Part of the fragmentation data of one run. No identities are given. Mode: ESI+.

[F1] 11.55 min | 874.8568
[857.7499, 163], [689.6426, 999], [603.6017, 93], [603.5334, 273], [601.5184, 691], [577.5162, 585], [576.5037, 27], [575.5731, 139], [575.5018, 991], [184.0725, 79]

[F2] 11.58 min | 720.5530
[720.5596, 534], [703.5377, 34], [703.5104, 28], [605.5476, 999], [579.5264, 50], [421.2655, 11], [184.0704, 33]

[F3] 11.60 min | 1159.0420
[1159.0536, 999], [1142.0408, 50], [885.7906, 117], [859.7742, 89], [857.7552, 85], [605.5477, 115], [603.5378, 101], [601.5184, 59], [577.5181, 68], [575.5031, 27]

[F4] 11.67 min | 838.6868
[779.6096, 999], [773.5405, 130], [761.5024, 152], [756.5441, 103], [655.6182, 333], [655.5688, 130], [653.5520, 106], [565.5800, 406], [565.5081, 75], [564.5769, 277]

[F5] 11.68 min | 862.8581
[862.8566, 999], [845.8333, 28], [591.6041, 257], [589.5895, 286], [575.5751, 23], [563.5745, 356], [563.5007, 27], [561.5601, 45], [535.5443, 22], [533.5278, 66]

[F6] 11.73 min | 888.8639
[888.8693, 999], [871.8463, 37], [703.6594, 83], [617.6220, 199], [603.5353, 29], [591.6051, 45], [589.5905, 412], [589.5187, 53], [561.5602, 31], [533.5270, 44]

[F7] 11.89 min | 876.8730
[859.7693, 46], [691.6449, 125], [605.6233, 79], [605.5455, 33], [603.5332, 619], [602.5212, 36], [579.5302, 58], [577.5176, 999], [576.5060, 58], [575.5012, 58]

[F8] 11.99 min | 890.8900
[890.8860, 999], [803.5526, 65], [619.6384, 178], [617.6217, 102], [603.6072, 46], [591.6066, 230], [591.5319, 77], [575.5754, 43], [561.5593, 93], [547.5441, 84]

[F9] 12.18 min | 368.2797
[351.2343, 41], [333.2779, 21], [323.3146, 49], [302.1437, 22], [199.9651, 36], [102.1266, 16], [102.0910, 16], [90.1200, 74], [89.1159, 455], [88.1127, 999]

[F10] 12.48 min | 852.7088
[852.7079, 999], [817.6498, 7], [793.5736, 7], [792.4662, 11], [579.5267, 130], [578.5200, 82], [577.5168, 21], [553.5080, 35], [552.5069, 35], [551.5019, 37]

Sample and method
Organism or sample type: Mus musculus
Material: sciatic nerve
Strain: C57BL/6
Treatment: high-fat diet, diet reversed to control
Time: 24 weeks of age
Project: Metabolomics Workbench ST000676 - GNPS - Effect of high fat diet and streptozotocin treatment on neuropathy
